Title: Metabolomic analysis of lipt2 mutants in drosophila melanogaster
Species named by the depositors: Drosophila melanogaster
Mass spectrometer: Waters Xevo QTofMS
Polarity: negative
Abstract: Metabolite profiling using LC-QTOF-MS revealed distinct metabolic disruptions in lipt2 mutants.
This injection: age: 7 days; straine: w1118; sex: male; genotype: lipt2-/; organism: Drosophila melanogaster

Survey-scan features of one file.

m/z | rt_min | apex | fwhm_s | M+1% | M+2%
892.554 | 16.63 | 2.6e1 | 4 | - | -
99.009 | 16.63 | 9.9e0 | 6 | - | -
963.644 | 16.63 | 9.8e0 | 8 | - | -
269.246 | 16.63 | 7.1e0 | 7 | - | -
110.979 | 16.63 | 3.0e0 | 3 | - | -
280.239 | 16.64 | 8.1e0 | 6 | - | -
132.941 | 16.65 | 1.9e1 | 9 | - | -
867.654 | 16.65 | 1.2e1 | 7 | - | -
307.229 | 16.66 | 2.3e1 | 13 | - | -
232.867 | 16.66 | 1.1e1 | 7 | - | -
391.291 | 16.66 | 1.0e1 | 8 | - | -
83.026 | 16.66 | 5.1e0 | 6 | - | -
199.166 | 16.67 | 1.7e1 | 15 | - | -
219.045 | 16.67 | 1.3e1 | 8 | - | -
99.929 | 16.67 | 7.1e0 | 7 | - | -
87.009 | 16.68 | 1.0e1 | 12 | - | -
161.914 | 16.70 | 2.1e1 | 19 | - | -
199.171 | 16.70 | 1.9e1 | 8 | - | -
631.489 | 16.70 | 1.1e1 | 6 | - | -
155.863 | 16.70 | 9.1e0 | 6 | - | -
911.672 | 16.70 | 8.1e0 | 8 | - | -
728.548 | 16.70 | 7.1e0 | 4 | - | -
256.236 | 16.71 | 1.6e1 | 6 | - | -
787.476 | 16.71 | 1.5e1 | 8 | - | -
296.072 | 16.71 | 7.1e0 | 11 | - | -
925.424 | 16.71 | 7.1e0 | 7 | - | -
116.926 | 16.74 | 8.1e0 | 13 | - | -
598.508 | 16.75 | 1.0e1 | 6 | - | -
491.355 | 16.75 | 9.1e0 | 6 | - | -
231.866 | 16.77 | 2.8e1 | 25 | - | -
181.070 | 16.77 | 1.4e1 | 6 | - | -
867.629 | 16.78 | 1.8e1 | 6 | - | -
91.005 | 16.79 | 2.2e1 | 20 | - | -
92.927 | 16.79 | 1.2e1 | 4 | - | -
909.667 | 16.79 | 1.2e1 | 9 | - | -
90.024 | 16.79 | 9.0e0 | 6 | - | -
822.621 | 16.80 | 9.3e0 | 3 | - | -
227.199 | 16.81 | 1.2e1 | 13 | - | -
964.620 | 16.82 | 9.0e0 | 4 | - | -
309.018 | 16.82 | 5.1e0 | 7 | - | -
198.861 | 16.84 | 2.0e1 | 7 | - | -
307.221 | 16.84 | 2.0e1 | 8 | - | -
161.911 | 16.84 | 1.9e1 | 12 | - | -
893.562 | 16.85 | 2.0e1 | 6 | - | -
755.558 | 16.85 | 1.0e1 | 5 | - | -
115.921 | 16.85 | 6.1e0 | 8 | - | -
161.915 | 16.86 | 1.7e1 | 11 | - | -
804.565 | 16.86 | 8.4e0 | 6 | - | -
132.864 | 16.88 | 8.6e0 | 6 | - | -
277.212 | 16.88 | 7.4e0 | 8 | - | -
787.478 | 16.89 | 1.2e1 | 9 | - | -
754.538 | 16.89 | 9.1e0 | 13 | - | -
989.633 | 16.89 | 7.6e0 | 6 | - | -
153.868 | 16.91 | 1.3e1 | 8 | - | -
868.639 | 16.91 | 9.7e0 | 9 | - | -
673.399 | 16.91 | 9.1e0 | 6 | - | -
799.601 | 16.91 | 9.1e0 | 8 | - | -
117.023 | 16.91 | 6.8e0 | 7 | - | -
142.968 | 16.91 | 6.4e0 | 6 | - | -
308.233 | 16.91 | 6.1e0 | 6 | - | -
137.036 | 16.92 | 1.8e1 | 4 | - | -
367.362 | 16.92 | 1.8e1 | 5 | - | -
128.035 | 16.92 | 7.1e0 | 7 | - | -
191.020 | 16.92 | 6.7e0 | 6 | - | -
165.024 | 16.92 | 6.1e0 | 6 | - | -
150.883 | 16.93 | 1.2e1 | 8 | - | -
869.655 | 16.93 | 1.1e1 | 6 | - | -
61.990 | 16.93 | 8.1e0 | 9 | - | -
188.899 | 16.93 | 8.1e0 | 6 | - | -
253.212 | 16.94 | 1.1e1 | 7 | - | -
909.661 | 16.94 | 1.0e1 | 5 | - | -
819.623 | 16.94 | 7.4e0 | 4 | - | -
280.240 | 16.94 | 5.1e0 | 7 | - | -
281.247 | 16.98 | 2.1e1 | 7 | - | -
133.015 | 16.98 | 1.5e1 | 3 | - | -
87.010 | 16.98 | 9.1e0 | 14 | - | -
125.040 | 17.01 | 2.3e1 | 3 | - | -
143.973 | 17.03 | 1.7e1 | 5 | - | -
132.945 | 17.03 | 1.1e1 | 6 | - | -
878.889 | 17.05 | 2.2e1 | 3 | - | -
144.976 | 17.06 | 2.4e1 | 6 | - | -
587.960 | 17.06 | 5.1e0 | 6 | - | -
324.937 | 17.07 | 2.3e1 | 5 | - | -
130.949 | 17.07 | 1.5e1 | 4 | - | -
494.953 | 17.08 | 2.6e1 | 4 | - | -
381.010 | 17.08 | 1.9e1 | 4 | - | -
556.936 | 17.10 | 2.4e1 | 5 | - | -
540.959 | 17.10 | 2.3e1 | 5 | - | -
570.942 | 17.10 | 1.9e1 | 6 | - | -
430.920 | 17.10 | 8.9e0 | 6 | - | -
694.879 | 17.10 | 5.4e0 | 6 | - | -
206.981 | 17.12 | 2.0e1 | 4 | - | -
456.992 | 17.12 | 1.9e1 | 6 | - | -
587.960 | 17.12 | 5.1e0 | 6 | - | -
490.933 | 17.13 | 2.5e1 | 4 | - | -
172.990 | 17.13 | 1.8e1 | 6 | - | -
772.970 | 17.13 | 1.4e1 | 4 | - | -
542.920 | 17.14 | 2.1e1 | 6 | - | -
412.960 | 17.14 | 1.1e1 | 6 | - | -
220.996 | 17.15 | 2.3e1 | 3 | - | -
